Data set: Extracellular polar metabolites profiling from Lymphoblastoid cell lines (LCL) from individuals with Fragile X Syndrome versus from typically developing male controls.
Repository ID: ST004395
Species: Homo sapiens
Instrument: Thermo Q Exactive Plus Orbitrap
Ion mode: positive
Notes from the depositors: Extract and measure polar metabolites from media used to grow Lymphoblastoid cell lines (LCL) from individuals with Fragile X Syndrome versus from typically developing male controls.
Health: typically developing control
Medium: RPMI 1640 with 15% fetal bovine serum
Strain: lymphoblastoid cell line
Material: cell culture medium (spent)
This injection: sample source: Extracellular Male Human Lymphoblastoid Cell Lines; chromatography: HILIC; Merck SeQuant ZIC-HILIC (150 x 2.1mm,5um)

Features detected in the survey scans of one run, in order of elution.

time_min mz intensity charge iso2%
10.38 442.146 3.3e5 1 -
10.38 487.204 8.5e4 - -
10.38 425.993 5.6e4 - -
10.38 163.123 4.5e4 - -
10.38 200.201 4.4e4 - -
10.38 108.081 4.0e4 - -
10.38 166.097 3.7e4 - -
10.38 168.065 3.5e4 - -
10.40 112.087 4.0e5 - -
10.40 912.795 6.8e4 - -
10.40 213.159 5.6e4 - -
10.40 101.116 4.8e4 - -
10.40 284.888 4.4e4 - -
10.40 107.061 4.3e4 - -
10.40 153.138 4.1e4 - -
10.40 107.071 3.9e4 - -
10.40 198.112 3.2e4 - -
10.43 464.128 8.1e4 - -
10.43 245.947 5.9e4 - -
10.43 117.110 4.9e4 - -
10.43 180.102 4.1e4 - -
10.43 303.920 3.8e4 - -
10.43 164.107 3.8e4 - -
10.43 760.218 3.7e4 - -
10.45 259.956 4.0e4 - -
10.45 120.011 3.8e4 - -
10.45 154.097 3.6e4 - -
10.45 135.080 2.7e4 - -
10.47 84.081 2.6e5 - -
10.47 73.077 1.8e5 - -
10.47 98.072 1.5e5 - -
10.47 134.117 9.9e4 - -
10.47 103.087 6.0e4 - -
10.47 912.861 5.1e4 - -
10.47 177.102 4.4e4 - -
10.47 110.097 4.4e4 - -
10.47 179.126 4.3e4 - -
10.47 210.196 3.3e4 - -
10.47 215.139 2.9e4 - -
10.50 129.139 1.1e5 - -
10.50 281.938 4.6e4 - -
10.50 153.066 4.5e4 - -
10.50 916.456 4.4e4 - -
10.50 689.209 4.3e4 - -
10.52 201.972 6.0e4 - -
10.52 83.050 4.4e4 - -
10.52 178.086 3.9e4 - -
10.52 258.938 3.7e4 - -
10.52 211.108 3.1e4 - -
10.55 146.081 2.2e5 - -
10.55 130.123 1.8e5 - -
10.55 162.076 1.4e5 - -
10.55 428.275 9.3e4 - -
10.55 127.123 6.6e4 - -
10.55 221.149 6.6e4 - -
10.55 192.050 5.6e4 - -
10.55 130.164 4.5e4 - -
10.55 160.152 4.3e4 - -
10.55 519.370 4.3e4 - -
10.55 130.154 4.1e4 - -
10.55 157.170 3.3e4 - -
10.55 106.051 3.0e4 - -
10.55 174.112 3.0e4 - -
10.55 186.149 2.7e4 - -
10.57 304.161 3.5e5 1 -
10.57 76.076 2.9e5 - -
10.57 128.954 1.8e5 - -
10.57 220.925 6.7e4 - -
10.57 285.200 4.9e4 - -
10.57 128.082 4.2e4 - -
10.57 180.904 3.8e4 - -
10.57 89.073 2.8e4 - -
10.60 164.930 2.9e5 - -
10.60 89.108 5.0e4 - -
10.60 159.100 4.5e4 - -
10.60 186.912 4.2e4 - -
10.60 144.927 4.1e4 - -
10.60 223.954 4.0e4 - -
10.60 324.216 3.6e4 - -
10.60 206.190 3.4e4 - -
10.60 242.642 3.3e4 - -
10.60 178.107 3.2e4 - -
10.60 126.077 3.1e4 - -
10.60 91.095 2.5e4 - -
10.62 204.147 1.4e5 - -
10.62 172.108 9.0e4 - -
10.62 147.113 6.4e4 - -
10.62 276.155 4.8e4 - -
10.64 124.041 9.9e4 - -
10.64 247.140 6.4e4 - -
10.64 113.112 3.8e4 - -
10.67 203.140 7.5e4 - -
10.67 203.142 6.4e4 - -
10.69 168.069 3.0e5 - -
10.69 339.264 1.1e5 - -
10.69 262.897 6.9e4 - -
10.69 912.597 5.4e4 - -
10.69 126.074 3.0e4 - -
10.69 234.185 2.9e4 - -
10.72 142.938 2.4e5 - -
10.72 88.079 5.4e4 - -
10.72 130.164 5.1e4 - -
10.72 100.040 3.6e4 - -
10.72 186.112 3.0e4 - -
10.72 134.071 2.9e4 - -
10.74 262.887 2.0e5 - -
10.74 196.064 9.0e4 - -
10.74 212.105 6.0e4 - -
10.74 257.153 4.8e4 - -
10.74 186.008 4.7e4 - -
10.74 388.181 4.7e4 - -
10.74 183.965 4.5e4 - -
10.74 206.152 4.3e4 - -
10.74 150.027 3.1e4 - -
10.74 202.107 2.9e4 - -
10.74 188.129 2.6e4 - -
10.77 267.173 2.6e5 1 -
10.77 285.963 1.7e5 - -
10.77 214.099 8.3e4 - -
10.77 215.094 3.4e4 - -
10.77 181.097 3.3e4 - -
10.77 113.060 2.7e4 - -
10.79 140.118 3.7e5 - -
10.79 309.039 2.7e5 - -
10.79 158.129 1.8e5 - -
10.79 179.118 1.7e5 - -
10.79 309.127 5.6e4 - -
10.79 212.084 5.4e4 - -
10.79 130.154 4.7e4 - -
10.79 197.128 4.6e4 - -
10.79 258.110 4.6e4 - -
10.79 309.111 4.4e4 - -
10.79 255.097 3.6e4 - -
10.79 155.047 3.4e4 - -
10.79 166.097 3.3e4 - -
10.79 181.988 3.3e4 - -
10.79 146.117 3.2e4 - -
10.79 180.138 3.0e4 - -
10.79 163.098 2.8e4 - -
10.81 223.119 1.5e5 - -
10.81 162.112 6.4e4 - -
10.81 738.112 3.1e4 - -
10.84 249.071 3.7e4 - -
10.84 121.076 2.8e4 - -
10.84 168.138 2.5e4 - -
10.84 203.183 2.0e4 - -
10.86 428.988 1.2e5 - -
10.86 91.123 8.0e4 - -
10.86 595.089 6.0e4 - -
10.86 715.037 3.5e4 - -
10.86 75.103 2.6e4 - -
10.86 251.185 2.5e4 - -
10.89 205.154 3.8e5 1 -
10.89 332.115 2.5e5 - -
10.89 202.997 8.0e4 - -
10.89 210.079 6.4e4 - -
10.89 277.974 5.9e4 - -
10.89 236.947 5.7e4 - -
10.89 475.140 5.4e4 - -
10.89 237.945 4.5e4 - -
10.89 526.943 3.8e4 - -
10.89 133.028 3.6e4 - -
10.89 160.133 2.2e4 - -
10.91 166.014 3.4e5 - -
10.91 212.104 4.5e4 - -
10.91 137.983 4.3e4 - -
10.91 113.103 3.6e4 - -
10.91 238.071 3.0e4 - -
10.91 112.040 2.6e4 - -
10.91 186.196 2.5e4 - -
10.94 309.165 2.7e4 - -
10.96 452.064 1.4e5 - -
10.96 130.164 4.0e4 - -
10.96 87.100 3.8e4 - -
10.96 107.061 3.6e4 - -
10.96 236.149 3.5e4 - -
10.96 122.060 2.9e4 - -
10.96 311.035 2.8e4 - -
10.96 218.150 2.0e4 - -
10.98 184.064 1.1e5 - -
10.98 572.014 7.3e4 - -
10.98 244.023 6.1e4 - -
10.98 548.938 5.2e4 - -
10.98 126.074 3.3e4 - -
10.98 149.082 2.9e4 - -
10.98 158.912 2.8e4 - -
10.98 168.123 2.7e4 - -
10.98 691.961 2.7e4 - -
10.98 170.081 2.6e4 - -
10.98 220.206 2.2e4 - -
10.98 503.867 2.0e4 - -
11.01 124.041 7.6e4 - -
11.01 195.138 3.7e4 - -
11.01 167.118 2.8e4 - -
11.01 153.139 2.3e4 - -
11.01 206.067 2.1e4 - -
11.03 405.912 8.9e4 - -
11.03 343.295 1.8e4 - -
11.06 167.081 1.1e5 - -
11.06 284.869 4.7e4 - -
